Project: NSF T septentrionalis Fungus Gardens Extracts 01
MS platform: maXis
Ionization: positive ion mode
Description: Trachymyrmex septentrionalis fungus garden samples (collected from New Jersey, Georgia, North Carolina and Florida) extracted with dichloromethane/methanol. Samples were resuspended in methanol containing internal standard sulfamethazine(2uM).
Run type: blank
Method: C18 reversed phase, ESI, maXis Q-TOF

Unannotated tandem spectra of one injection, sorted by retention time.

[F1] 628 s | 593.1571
#M/Z	Intensity
285.0094	1.00
239.0966	0.41
266.9984	0.38
355.0639	0.33
356.0714	0.30
299.0598	0.28
281.0501	0.21
418.9961	0.17
240.0930	0.16
303.0165	0.14
310.3039	0.13
374.0825	0.12
286.0162	0.12
400.9883	0.12
326.9693	0.11
419.9955	0.10
221.0832	0.10
305.2701	0.10
357.0857	0.10
591.3832	0.10
301.0613	0.10
417.0221	0.09

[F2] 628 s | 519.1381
#M/Z	Intensity
299.0622	1.00
300.0629	0.38
344.9781	0.26
326.9677	0.24
345.9804	0.17
225.0402	0.15
283.0308	0.12
281.0529	0.12
221.0835	0.11
415.0416	0.09
359.0213	0.09
285.0300	0.08
399.0045	0.08
207.0356	0.08
226.0432	0.07
327.9649	0.07
244.1819	0.05
301.0409	0.05
284.0662	0.05
249.9978	0.05
266.0180	0.05
285.0062	0.05

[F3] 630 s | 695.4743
#M/Z	Intensity
575.5068	1.00
523.4743	0.91
597.4904	0.63
576.5074	0.44
577.5097	0.38
524.4824	0.25
691.4233	0.23
692.4210	0.22
453.2151	0.20
399.3290	0.17
693.5948	0.17
205.1926	0.16
693.4443	0.16
417.3267	0.16
525.4747	0.16
598.4854	0.16
458.3940	0.15
693.6790	0.15
692.4884	0.15
282.2783	0.14
523.5380	0.14
249.2248	0.13

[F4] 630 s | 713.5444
#M/Z	Intensity
523.4680	1.00
433.3073	0.51
713.5459	0.34
524.4762	0.26
299.2587	0.13
195.0051	0.11
378.3257	0.11
434.3123	0.10
695.5448	0.06
575.4969	0.05
475.2418	0.05
563.5004	0.05
225.0896	0.05
355.0695	0.04

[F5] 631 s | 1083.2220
#M/Z	Intensity
1081.2220	1.00
1083.2267	0.81
357.0674	0.19
359.0429	0.18
417.0371	0.18
356.0703	0.17
223.0607	0.16
355.0704	0.16
373.1130	0.11
299.0565	0.11
416.0385	0.10
415.0459	0.10
433.0770	0.09
360.0486	0.07
402.9799	0.07
372.0963	0.07
343.0222	0.07
470.1805	0.07
430.0935	0.06
510.0823	0.06
445.1193	0.06
358.0975	0.06

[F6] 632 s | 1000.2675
#M/Z	Intensity
355.0706	1.00
429.0900	0.55
299.0631	0.47
223.0648	0.32
430.0890	0.25
371.1011	0.24
359.0286	0.23
300.0630	0.15
356.0706	0.15
225.0417	0.15
357.0692	0.14
281.0494	0.13
297.0839	0.11
372.1015	0.11
285.0108	0.10
373.0880	0.10
431.0889	0.10
341.0185	0.08
224.0654	0.08
301.0624	0.07
282.0483	0.06
445.1135	0.06

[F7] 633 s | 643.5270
#M/Z	Intensity
643.5292	1.00
549.4855	0.13
366.3319	0.11
285.2580	0.08
640.5914	0.07
361.0206	0.07
524.4799	0.07
168.0028	0.07
326.2804	0.07
355.0668	0.06
394.4379	0.06
576.2944	0.06
554.2158	0.05
533.4450	0.05
354.7276	0.05
429.0578	0.05
198.1026	0.05
581.5029	0.04
351.3039	0.04
641.6050	0.04
641.3444	0.04
160.0777	0.04

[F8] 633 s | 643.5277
#M/Z	Intensity
643.5273	1.00
549.4753	0.22
640.5853	0.20
193.1913	0.19
383.3836	0.18
354.3126	0.17
441.3221	0.16
641.6130	0.16
353.2882	0.15
359.0297	0.14
226.0403	0.13
616.6774	0.13
215.1026	0.12
343.0475	0.12
391.3074	0.11
378.3691	0.11
524.4509	0.11
641.3918	0.11
354.1632	0.11
641.5307	0.11
448.5005	0.10
370.3238	0.10

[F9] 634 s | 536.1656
#M/Z	Intensity
299.0620	1.00
281.0522	0.45
300.0642	0.31
344.9753	0.28
326.9650	0.15
359.0322	0.15
415.0354	0.14
301.0624	0.13
282.0523	0.11
239.0952	0.10
417.0333	0.10
225.0410	0.09
283.0368	0.08
341.0197	0.08
345.9784	0.08
223.0647	0.07
221.0837	0.06
416.0410	0.06
346.9784	0.06
360.0277	0.06
327.9688	0.06

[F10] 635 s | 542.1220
#M/Z	Intensity
542.1208	1.00
301.0606	0.18
302.0610	0.13
300.0667	0.11
283.0464	0.09
299.0611	0.08
346.9690	0.07
285.0312	0.05
284.0502	0.05
303.0541	0.05
282.0553	0.05
347.9723	0.04
281.0543	0.04
348.9777	0.04
227.0415	0.03
241.0910	0.03
239.0970	0.03
328.9736	0.03
419.0381	0.03
418.0314	0.03
362.0254	0.02
329.9648	0.02

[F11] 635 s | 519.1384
#M/Z	Intensity
299.0634	1.00
281.0512	0.44
300.0624	0.31
344.9758	0.24
326.9642	0.22
283.0361	0.22
225.0461	0.18
359.0286	0.18
345.9774	0.14
301.0559	0.12
267.0031	0.10
360.0336	0.09
221.0816	0.07
226.0381	0.07
239.0934	0.06
342.0156	0.06
282.0533	0.05
346.9778	0.05
284.0422	0.05
302.0523	0.05
209.0181	0.05
266.0255	0.04

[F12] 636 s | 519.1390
#M/Z	Intensity
299.0625	1.00
281.0524	0.28
344.9776	0.26
300.0625	0.24
326.9646	0.14
239.0940	0.11
301.0623	0.11
225.0466	0.10
282.0533	0.10
283.0325	0.08
359.0306	0.08
345.9792	0.07
327.9713	0.07
266.9988	0.06
360.0303	0.05
346.9780	0.05
285.0086	0.04
302.0573	0.04
